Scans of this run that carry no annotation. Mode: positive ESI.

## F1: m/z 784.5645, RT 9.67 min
117.0922 999
175.1352 814
389.2525 927
447.2928 749
505.3304 877
563.3764 669
679.4583 864
737.5071 708
781.1833 944
781.5108 936

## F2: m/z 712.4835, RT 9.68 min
157.1227 16
643.4221 23
645.4402 7
688.4536 8
696.3988 9
709.4965 14
709.5362 11
710.1537 10
710.4763 10
712.4838 999

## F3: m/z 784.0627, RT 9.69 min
365.1346 692
389.2487 788
447.2930 778
505.3330 861
563.3745 999
679.4570 761
737.4951 567
780.8500 831
781.1780 873
781.5231 924

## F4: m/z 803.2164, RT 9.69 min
117.0921 39
175.1318 51
299.1386 115
389.2497 42
447.2926 41
505.3351 44
563.3754 52
800.5396 87
801.5385 92
803.2204 999

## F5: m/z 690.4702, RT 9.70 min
216.9250 27
226.9527 28
625.4179 27
687.1812 20
687.4321 21
688.1245 66
688.3836 19
688.4558 72
688.7915 37
690.4698 999

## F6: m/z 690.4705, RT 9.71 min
157.1239 17
226.9544 22
625.4147 11
669.4553 12
687.1818 14
688.1274 28
688.3866 12
688.4584 23
688.7899 20
690.4711 999

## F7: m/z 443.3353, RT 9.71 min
441.3012 34
443.3360 999

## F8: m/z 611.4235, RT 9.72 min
158.9643 18
173.1563 15
267.1609 19
402.8177 14
607.9019 24
608.1563 24
608.3661 14
608.4136 30
609.4551 20
611.4238 999

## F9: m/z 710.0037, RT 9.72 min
157.1229 276
365.1391 442
454.2918 264
643.4199 341
706.4853 570
706.8042 218
706.9811 725
707.4794 999
708.4523 231
708.5034 330

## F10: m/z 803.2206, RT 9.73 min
117.0907 35
157.1237 29
389.2532 43
409.2682 44
563.3699 29
732.5112 29
784.2769 29
800.5260 43
801.5486 76
803.2197 999

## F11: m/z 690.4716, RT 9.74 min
157.1225 9
687.5952 5
688.1161 6
688.3894 6
688.4562 6
690.4703 999

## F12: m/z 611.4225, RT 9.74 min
216.9226 16
267.1541 13
608.1627 27
608.4080 36
608.6681 33
609.1017 13
609.4041 33
609.4413 19
609.7384 23
611.4238 999

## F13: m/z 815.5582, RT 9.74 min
117.0927 14
175.1327 9
447.2942 9
785.5343 13
786.0335 14
786.5331 17
787.0392 17
795.5197 8
813.5330 9
815.5577 999

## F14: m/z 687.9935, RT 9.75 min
99.0811 197
157.1226 443
414.2979 153
625.4232 141
669.9468 179
684.4668 999
684.9764 805
685.4280 151
685.4738 371
686.4612 139

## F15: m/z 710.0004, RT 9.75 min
99.0813 306
157.1221 852
365.1355 573
454.2895 344
643.4259 355
706.4826 353
707.4940 999
707.8021 352
708.1392 306
708.4661 406

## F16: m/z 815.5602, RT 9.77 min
117.0904 7
175.1336 6
186.1242 7
389.2510 6
447.2922 9
785.5327 11
786.0282 10
786.5342 7
795.5359 6
815.5590 999

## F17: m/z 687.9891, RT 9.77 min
115.0746 195
157.1225 666
206.1415 206
623.4004 232
669.4533 575
669.9554 373
670.4562 203
684.4672 885
684.9717 999
685.4672 549

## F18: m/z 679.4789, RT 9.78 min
157.1244 204
337.1041 602
338.1063 140
365.1362 999
366.1393 166
429.2783 90
676.5192 76
677.3888 151
677.4470 197
677.9534 107

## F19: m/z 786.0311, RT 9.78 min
157.1225 23
365.1399 13
783.1584 13
783.5345 34
783.7853 15
783.8619 12
784.0239 26
784.2623 41
784.5244 68
786.0319 999

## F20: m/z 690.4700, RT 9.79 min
157.1231 8
669.4450 9
690.4699 999

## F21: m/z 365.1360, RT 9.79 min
90.9768 552
158.9653 431
184.8923 132
226.9517 210
363.2104 61
365.1375 999

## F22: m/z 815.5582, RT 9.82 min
117.0911 6
175.1334 5
337.1037 9
505.3316 5
563.3754 7
621.4181 6
679.4592 6
815.5584 999

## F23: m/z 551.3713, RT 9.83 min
218.9227 9
240.9161 10
337.1047 10
447.2976 11
516.2856 12
549.2928 9
549.5373 9
551.3698 999

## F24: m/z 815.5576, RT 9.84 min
117.0915 8
175.1323 6
186.1244 6
389.2517 6
447.2908 7
505.3327 7
621.4140 6
679.4573 6
737.4984 5
815.5583 999

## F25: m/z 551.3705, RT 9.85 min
90.9781 12
218.9237 13
226.9553 15
240.9211 21
322.8691 14
337.0990 16
447.2926 18
549.3064 15
551.3697 999

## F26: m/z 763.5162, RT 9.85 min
226.9518 29
625.4128 23
744.8403 14
760.5422 18
760.8250 31
761.1609 42
761.4987 37
761.5457 21
762.0043 25
763.5171 999

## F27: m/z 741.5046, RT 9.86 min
409.2654 15
447.2904 16
525.3530 17
563.3840 17
737.5029 19
738.4995 24
739.4977 16
739.5641 39
740.0003 24
741.5032 999

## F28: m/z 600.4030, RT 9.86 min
90.9771 70
158.9646 150
226.9518 115
267.1335 106
324.2037 341
325.2070 92
580.0526 69
597.3967 80
597.4509 78
600.4034 999

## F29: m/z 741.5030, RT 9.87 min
157.1228 20
389.2531 17
438.2899 16
467.3007 14
679.4653 12
725.4908 13
737.5093 16
738.4984 16
739.5706 14
741.5040 999

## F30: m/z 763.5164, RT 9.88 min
157.1218 36
226.9542 43
625.4197 60
626.4150 30
760.5313 33
760.8235 44
761.1634 64
761.4897 60
762.0095 55
763.5160 999

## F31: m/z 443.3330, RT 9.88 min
158.9634 32
441.3239 39
443.3326 999

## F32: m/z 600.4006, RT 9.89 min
90.9771 58
158.9647 98
200.9562 54
226.9521 68
267.1330 132
324.2059 491
325.2035 46
597.3890 65
597.4490 59
600.4022 999

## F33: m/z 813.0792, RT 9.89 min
117.0915 641
233.1760 585
389.2544 719
447.2879 999
505.3330 783
563.3741 934
621.4117 766
679.4540 718
737.5014 635
795.5356 523

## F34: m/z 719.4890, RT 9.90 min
117.0906 13
157.1212 14
226.9515 19
409.2644 15
438.2820 16
679.4673 14
716.7956 25
717.1343 46
717.4746 45
719.4901 999

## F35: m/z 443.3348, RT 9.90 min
441.3102 39
443.3333 999

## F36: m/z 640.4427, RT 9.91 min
322.8658 22
359.2187 20
365.1388 24
390.8452 20
615.0846 21
637.4519 26
637.9397 18
638.4485 23
638.7490 57
640.4424 999

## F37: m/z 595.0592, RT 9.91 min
184.8883 51
216.9207 74
226.9547 101
252.8762 112
320.8646 52
570.6783 56
570.7184 79
593.3187 55
593.4454 55
595.0593 999

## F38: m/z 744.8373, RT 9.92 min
725.4907 30
725.8279 27
726.1629 22
741.5024 999
742.0046 876
742.5064 463
743.0087 153
744.8408 116

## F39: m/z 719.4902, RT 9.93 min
157.1223 13
409.2674 5
438.2865 5
698.4687 6
703.9628 5
716.7969 16
717.1351 15
717.4792 16
717.8022 5
719.4897 999

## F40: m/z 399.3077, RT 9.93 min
129.9889 39
337.1052 21
397.2940 24
399.3081 999

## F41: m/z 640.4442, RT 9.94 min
226.9518 27
240.9182 13
265.9617 13
390.8523 18
636.8969 16
637.6898 15
638.0780 14
638.4283 20
638.7491 17
640.4426 999

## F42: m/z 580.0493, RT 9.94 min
240.9161 173
242.9260 49
267.1542 98
330.8897 88
337.1042 56
348.8978 69
576.4156 47
577.3892 160
578.4095 73
580.0491 999

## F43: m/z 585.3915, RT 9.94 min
158.9670 185
216.9236 46
226.9519 95
242.9254 63
243.9427 67
267.1559 60
519.2492 45
582.3188 173
582.8279 162
585.3929 999

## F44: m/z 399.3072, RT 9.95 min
129.9886 52
337.1039 24
397.2875 37
399.3073 999

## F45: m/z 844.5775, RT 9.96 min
814.5515 21
815.0519 13
815.5557 27
841.5665 24
841.9139 13
842.2422 23
842.5744 16
842.8029 12
843.0554 13
844.5780 999

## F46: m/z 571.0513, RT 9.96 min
158.9651 54
161.0200 68
226.9518 64
300.8883 33
322.8663 53
337.1047 31
362.8620 42
390.8593 31
569.3079 23
571.0521 999

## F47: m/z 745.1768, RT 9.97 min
725.4967 67
725.8276 67
726.1675 46
741.5035 705
741.8236 61
742.0035 999
742.5067 419
743.0071 170
743.5145 58
745.1744 500

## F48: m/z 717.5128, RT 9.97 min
157.1233 723
226.9501 350
713.9933 969
714.2318 281
714.3929 332
714.4794 999
714.7328 477
714.9764 688
715.2269 399
715.4785 347

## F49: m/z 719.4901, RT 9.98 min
157.1227 9
717.1305 6
719.4902 999

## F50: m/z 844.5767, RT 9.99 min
679.4558 7
814.5462 8
815.0560 12
815.5519 10
841.5730 8
841.9167 9
842.2458 12
842.5698 9
843.0511 7
844.5776 999

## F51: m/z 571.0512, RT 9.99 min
90.9781 12
129.9869 15
158.9678 33
226.9494 17
322.8647 22
365.1315 12
390.8558 12
569.3030 25
569.4728 24
571.0498 999

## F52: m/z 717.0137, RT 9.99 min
157.1222 752
226.9526 457
698.4692 373
698.9699 340
713.4908 406
713.9914 821
714.4827 999
714.7287 685
714.9707 665
715.4786 403

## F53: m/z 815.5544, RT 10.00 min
117.0911 18
157.1201 30
186.1237 15
337.1013 18
447.2923 18
496.3268 19
679.4589 16
795.5422 16
812.5217 17
815.5541 999

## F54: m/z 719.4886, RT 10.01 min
157.1231 10
719.4895 999

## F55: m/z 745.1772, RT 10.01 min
725.4902 78
725.8264 101
726.1566 32
741.4991 164
741.8229 97
742.0044 173
742.1588 67
742.5024 130
743.0089 37
745.1750 999

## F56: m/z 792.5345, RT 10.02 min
157.1214 16
745.1778 19
773.5040 12
789.2005 15
789.5071 13
790.1747 16
790.4782 12
790.5309 19
790.8420 12
792.5356 999

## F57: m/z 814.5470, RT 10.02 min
117.0920 25
157.1236 48
226.9538 24
438.2830 20
467.3096 18
496.3215 18
795.5286 27
811.6322 19
811.8421 19
814.5494 999

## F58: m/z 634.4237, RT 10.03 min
90.9776 68
158.9633 294
226.9516 796
362.9262 87
631.0237 50
631.4181 69
631.6542 54
631.9069 54
632.4221 88
634.4245 999

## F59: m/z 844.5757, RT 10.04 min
117.0914 6
175.1343 6
389.2507 5
447.2906 8
505.3357 8
563.3751 7
621.4185 6
679.4568 6
842.5788 6
844.5779 999

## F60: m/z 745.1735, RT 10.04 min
725.4910 69
725.8254 54
726.1630 38
741.4965 100
741.8260 106
742.0090 69
742.1575 95
742.5026 83
743.5001 34
745.1757 999

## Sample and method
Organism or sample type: Homo sapiens
Mass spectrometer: impact
This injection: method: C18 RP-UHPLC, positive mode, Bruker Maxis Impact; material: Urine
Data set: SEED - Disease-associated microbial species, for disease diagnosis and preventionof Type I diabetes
